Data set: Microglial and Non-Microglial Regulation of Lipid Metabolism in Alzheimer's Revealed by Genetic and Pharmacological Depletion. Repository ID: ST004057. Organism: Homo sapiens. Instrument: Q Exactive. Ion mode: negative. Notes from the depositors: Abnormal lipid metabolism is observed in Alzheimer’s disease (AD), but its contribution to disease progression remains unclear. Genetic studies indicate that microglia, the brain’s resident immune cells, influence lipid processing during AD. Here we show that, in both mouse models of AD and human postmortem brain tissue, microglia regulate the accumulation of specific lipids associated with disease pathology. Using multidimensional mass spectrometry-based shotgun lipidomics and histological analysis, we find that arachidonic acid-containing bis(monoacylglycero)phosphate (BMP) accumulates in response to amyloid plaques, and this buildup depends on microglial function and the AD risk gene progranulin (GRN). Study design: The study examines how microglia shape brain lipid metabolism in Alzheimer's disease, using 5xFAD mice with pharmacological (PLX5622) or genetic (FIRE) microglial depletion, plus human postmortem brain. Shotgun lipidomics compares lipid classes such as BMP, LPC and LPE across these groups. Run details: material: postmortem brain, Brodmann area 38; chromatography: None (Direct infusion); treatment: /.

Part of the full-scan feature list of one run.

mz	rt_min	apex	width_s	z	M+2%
580.958	2.25	2.2e5	5	-	-
760.981	2.25	2.1e5	2	-	-
606.374	2.25	1.9e5	5	-	-
667.938	2.25	1.9e5	7	-	-
691.939	2.25	1.7e5	5	-	-
680.951	2.25	1.6e5	21	-	-
790.932	2.25	1.6e5	18	-	-
991.908	2.25	1.6e5	8	-	-
567.945	2.25	1.5e5	9	-	-
740.506	2.25	1.5e5	3	2	-
767.931	2.25	1.4e5	8	-	-
734.465	2.25	1.4e5	7	-	-
848.501	2.25	1.4e5	4	-	-
710.966	2.25	1.4e5	3	-	-
714.492	2.25	1.3e5	7	-	-
817.928	2.25	1.3e5	5	-	-
640.341	2.25	1.3e5	3	-	-
595.910	2.25	1.2e5	6	-	-
918.655	2.25	1.1e5	10	-	-
615.253	2.25	1.1e5	5	-	-
974.913	2.25	1.1e5	9	-	-
810.557	2.25	1.0e5	6	-	-
710.439	2.26	1.6e5	5	-	-
684.938	2.29	1.2e5	8	-	-
725.931	2.30	4.5e5	7	-	-
776.430	2.30	1.4e5	6	-	-
876.423	2.30	1.3e5	4	-	-
974.823	2.31	1.3e5	4	-	-
609.944	2.37	7.5e5	35	-	-
842.925	2.37	3.7e5	12	-	-
825.925	2.37	3.5e5	12	-	-
625.938	2.37	2.9e5	10	-	-
712.982	2.37	2.6e5	3	-	-
858.919	2.37	2.5e5	18	-	-
575.941	2.37	2.2e5	11	-	-
610.446	2.37	2.0e5	11	-	-
660.442	2.37	1.8e5	5	-	-
793.431	2.37	1.8e5	11	-	-
758.927	2.37	1.7e5	13	-	-
722.966	2.37	1.3e5	4	-	-
791.932	2.37	1.3e5	5	-	-
686.851	2.37	1.2e5	16	-	-
835.558	2.37	1.0e5	5	-	-
559.948	2.38	7.6e5	11	-	-
992.914	2.38	2.2e5	11	-	-
693.439	2.38	2.2e5	8	-	-
558.950	2.38	1.8e5	29	-	-
690.939	2.38	1.8e5	20	-	-
726.433	2.38	1.5e5	3	-	-
641.942	2.38	1.3e5	3	-	-
728.898	2.38	1.1e5	4	-	-
700.933	2.38	1.1e5	34	-	-
627.446	2.38	1.1e5	8	-	-
600.507	2.39	6.7e5	4	-	-
742.933	2.39	5.2e5	12	-	-
775.928	2.39	4.4e5	12	1	-
792.929	2.39	4.3e5	11	-	-
925.917	2.39	2.9e5	18	-	-
761.487	2.39	2.3e5	4	-	-
643.441	2.39	2.2e5	4	-	-
887.602	2.39	2.0e5	3	-	-
628.538	2.39	1.9e5	4	-	-
608.947	2.39	1.7e5	10	-	-
728.005	2.39	1.6e5	13	2	-
593.445	2.39	1.6e5	11	-	-
891.917	2.39	1.6e5	3	-	-
760.480	2.39	1.5e5	4	-	-
752.003	2.39	1.5e5	4	-	-
809.426	2.39	1.4e5	7	-	-
620.915	2.39	1.4e5	3	-	-
853.571	2.39	1.4e5	4	-	-
682.584	2.39	1.4e5	11	-	-
850.548	2.39	1.3e5	24	-	-
868.943	2.39	1.2e5	10	-	-
587.498	2.39	1.2e5	10	-	-
909.417	2.39	1.2e5	4	2	-
754.532	2.39	1.0e5	4	-	-
585.483	2.39	1.0e5	9	-	-
709.937	2.40	4.2e5	15	-	-
973.775	2.40	2.5e5	4	-	-
560.449	2.40	2.1e5	10	-	-
762.498	2.40	2.0e5	6	-	-
859.926	2.40	1.6e5	20	-	-
792.547	2.40	1.5e5	9	-	-
605.868	2.40	1.5e5	2	-	-
658.376	2.40	1.4e5	7	-	-
708.931	2.40	1.3e5	4	-	-
750.930	2.40	1.2e5	10	-	-
724.939	2.40	1.2e5	4	-	-
911.883	2.40	1.2e5	8	-	-
848.501	2.40	1.1e5	8	-	-
780.523	2.40	1.1e5	4	-	-
695.902	2.40	1.0e5	14	-	-
926.419	2.46	1.2e5	15	-	-
659.941	2.47	5.2e5	12	-	-
675.935	2.47	3.5e5	10	1	-
892.922	2.47	3.4e5	16	-	-
601.510	2.47	3.3e5	4	-	-
598.491	2.47	3.3e5	6	-	-
575.439	2.47	2.9e5	6	-	-
975.913	2.47	2.8e5	15	-	-
958.912	2.47	2.7e5	25	-	-
713.989	2.47	2.1e5	3	-	-
904.646	2.47	2.0e5	4	1	-
760.981	2.47	2.0e5	4	-	-
726.938	2.47	1.9e5	5	-	-
717.934	2.47	1.8e5	18	-	-
826.427	2.47	1.7e5	11	-	-
941.914	2.47	1.7e5	5	-	-
908.633	2.47	1.7e5	9	-	-
606.373	2.47	1.6e5	10	-	-
841.925	2.47	1.5e5	3	-	-
760.435	2.47	1.5e5	3	-	-
678.902	2.47	1.5e5	3	-	-
575.952	2.47	1.3e5	5	-	-
959.415	2.47	1.3e5	7	-	-
843.427	2.47	1.3e5	5	-	-
774.522	2.47	1.2e5	4	-	-
678.459	2.47	1.2e5	5	-	-
876.927	2.47	1.2e5	23	-	-
795.529	2.47	1.2e5	2	-	-
752.507	2.47	1.0e5	5	-	-
822.522	2.47	1.0e5	25	1	-
793.551	2.47	1.0e5	11	-	-
759.933	2.48	4.0e5	3	-	-
809.930	2.48	2.8e5	2	-	-
743.434	2.48	2.0e5	7	-	-
658.944	2.48	1.5e5	6	-	-
890.924	2.48	1.5e5	3	-	-
577.450	2.48	1.4e5	3	-	-
893.423	2.48	1.2e5	5	-	-
817.928	2.48	1.1e5	9	-	-
943.420	2.48	1.1e5	9	-	-
968.935	2.48	1.1e5	20	-	-
676.437	2.56	1.0e5	4	-	-
792.548	2.58	1.4e5	8	-	-
790.531	2.63	9.4e5	6	1	-
778.569	2.63	5.6e5	7	1	-
776.554	2.63	4.4e5	7	-	-
875.921	2.63	3.5e5	7	-	-
746.507	2.63	3.0e5	5	-	-
792.547	2.63	2.6e5	6	-	-
742.533	2.63	2.4e5	3	1	-
764.517	2.63	2.4e5	12	-	-
700.522	2.63	2.2e5	3	1	-
772.520	2.63	2.0e5	7	-	-
727.541	2.63	2.0e5	3	-	-
795.566	2.63	1.9e5	12	-	-
716.517	2.63	1.6e5	3	-	-
857.461	2.63	1.4e5	19	-	-
810.557	2.63	1.2e5	5	-	-
730.496	2.63	1.1e5	10	-	-
604.358	2.63	1.0e5	10	-	-
768.540	2.63	1.0e5	11	-	-
835.558	2.63	1.0e5	10	-	-
794.525	2.64	1.9e5	10	-	-
974.779	2.64	1.7e5	3	-	-
682.584	2.64	1.6e5	3	1	-
834.480	2.64	1.4e5	13	-	-
774.930	2.64	1.1e5	4	-	-
959.415	2.64	1.0e5	3	-	-
778.895	2.64	1.0e5	14	-	-
860.934	2.65	1.6e5	3	-	-
643.442	2.65	1.5e5	7	-	-
740.507	2.65	1.4e5	8	-	-
976.415	2.65	1.2e5	7	-	-
673.475	2.67	1.1e5	7	-	-
834.576	2.69	2.4e5	10	-	-
834.555	2.69	1.9e5	27	-	-
593.366	2.69	1.4e5	6	-	-
691.939	2.69	1.4e5	3	-	-
738.954	2.69	1.2e5	8	-	-
993.416	2.69	1.0e5	3	-	-
959.918	2.69	1.0e5	8	1	-
748.479	2.76	3.0e5	6	-	-
859.523	2.76	2.3e5	31	-	-
842.584	2.76	1.7e5	62	-	-
834.480	2.76	1.5e5	7	-	-
780.523	2.83	1.2e5	9	-	-
834.576	2.87	1.9e5	6	-	-
792.547	2.88	1.3e5	6	-	-
722.464	2.90	1.5e5	8	-	-
904.646	2.91	1.2e5	8	-	-
834.480	2.91	1.2e5	5	-	-
792.547	2.93	1.3e5	6	-	-
597.423	2.96	1.2e5	14	-	-
567.431	2.99	4.1e5	14	-	-
780.523	2.99	1.3e5	15	-	-
678.398	2.99	1.3e5	61	-	-
585.483	2.99	1.2e5	9	-	-
600.489	2.99	1.2e5	3	-	-
678.459	2.99	1.1e5	5	-	-
617.365	2.99	1.0e5	11	-	-
621.283	2.99	1.0e5	19	-	-
583.452	2.99	1.0e5	5	-	-
904.646	3.04	1.7e5	9	-	-
790.530	3.05	1.6e6	5	1	-
766.532	3.05	1.5e6	6	1	7
750.537	3.05	1.5e6	6	1	9
774.538	3.05	1.2e6	6	1	-
687.473	3.05	1.1e6	6	-	-
778.569	3.05	8.2e5	6	1	-
794.563	3.05	6.2e5	6	1	11
748.520	3.05	6.2e5	6	-	-
776.554	3.05	5.9e5	6	-	-
726.537	3.05	5.9e5	6	1	-
762.501	3.05	4.2e5	4	-	-
746.506	3.05	3.5e5	8	-	-
700.522	3.05	3.1e5	6	1	-
742.533	3.05	3.0e5	6	1	-
772.521	3.05	2.8e5	6	-	-
792.547	3.05	2.8e5	5	1	-
744.549	3.05	2.7e5	3	1	-
753.488	3.05	2.4e5	6	2	-
701.506	3.05	2.2e5	7	-	-
716.517	3.05	1.9e5	6	-	-
834.555	3.05	1.8e5	20	-	-
765.520	3.05	1.8e5	8	-	-
728.554	3.05	1.6e5	4	1	-
730.496	3.05	1.3e5	10	1	-
797.044	3.05	1.3e5	5	2	-
857.460	3.05	1.3e5	6	-	-
675.442	3.05	1.2e5	6	-	-
748.494	3.05	1.2e5	5	-	-
587.912	3.05	1.2e5	5	2	-
798.558	3.05	1.1e5	5	-	-
567.530	3.06	1.5e5	5	-	-
746.482	3.08	1.0e5	9	-	-
859.524	3.12	2.0e5	17	-	-
565.434	3.15	1.3e6	25	-	-
601.510	3.15	3.3e5	13	-	-
792.547	3.15	2.1e5	5	-	-
586.492	3.15	1.9e5	5	-	-
682.584	3.15	1.8e5	13	-	-
926.925	3.15	1.8e5	21	-	-
820.506	3.15	1.4e5	6	-	-
559.468	3.15	1.2e5	30	-	-
585.483	3.15	1.2e5	12	-	-
581.289	3.15	1.1e5	9	-	-
752.506	3.15	1.1e5	3	-	-
577.258	3.16	1.0e5	9	-	-
593.868	3.16	1.0e5	18	-	-
806.564	3.17	1.1e5	18	1	-
714.996	3.27	1.0e5	17	-	-
720.512	3.32	1.3e5	4	-	-
792.547	3.33	2.2e5	10	-	-
568.434	3.33	1.6e5	10	-	-
566.437	3.34	4.7e5	19	-	-
749.473	3.34	2.8e5	4	-	-
850.548	3.34	1.1e5	38	1	-
776.430	3.34	1.0e5	9	-	-
753.488	3.47	2.2e5	3	-	-
792.547	3.47	1.9e5	9	-	-
728.554	3.47	1.2e5	5	-	-
842.584	3.60	2.1e5	8	-	-
745.496	3.60	1.1e5	12	-	-
678.398	3.60	1.1e5	17	-	-
745.552	3.64	1.3e5	8	-	-
792.547	3.65	2.3e5	10	-	-
774.522	3.65	1.1e5	9	1	-
748.479	3.66	2.9e5	7	-	-
752.553	3.67	1.1e5	6	-	-
790.529	3.70	1.7e6	2	-	-
716.517	3.70	2.2e5	5	1	-
675.441	3.70	1.9e5	5	-	-
730.496	3.70	1.6e5	9	1	-
701.525	3.70	1.3e5	5	-	-
746.481	3.70	1.2e5	12	-	-
792.546	3.72	1.4e5	2	-	-
792.547	3.79	2.0e5	10	-	-
753.990	3.79	2.0e5	3	-	-
675.441	3.79	1.1e5	4	-	-
781.528	3.83	1.0e5	10	-	-
791.549	3.84	1.7e5	21	-	-
915.634	3.85	1.1e5	9	-	-
678.397	3.85	1.1e5	3	-	-
765.520	3.89	2.3e5	6	-	-
754.492	3.89	1.3e5	3	-	-
790.529	3.96	1.6e6	2	1	-
774.538	3.96	1.1e6	3	-	-
778.569	3.96	7.1e5	3	1	-
751.540	3.96	6.4e5	3	1	-
794.563	3.96	6.0e5	3	1	-
762.500	3.96	4.0e5	3	-	-
700.522	3.96	2.7e5	3	-	-
753.990	3.96	2.1e5	3	-	-
722.507	3.96	2.0e5	3	-	-
730.496	3.96	1.4e5	3	-	-
675.442	3.96	1.3e5	5	-	-
743.536	3.96	1.2e5	4	-	-
726.537	3.97	5.8e5	3	1	-
744.548	3.97	2.4e5	9	-	-
716.517	3.97	1.9e5	4	1	-
827.450	3.97	1.0e5	25	-	-
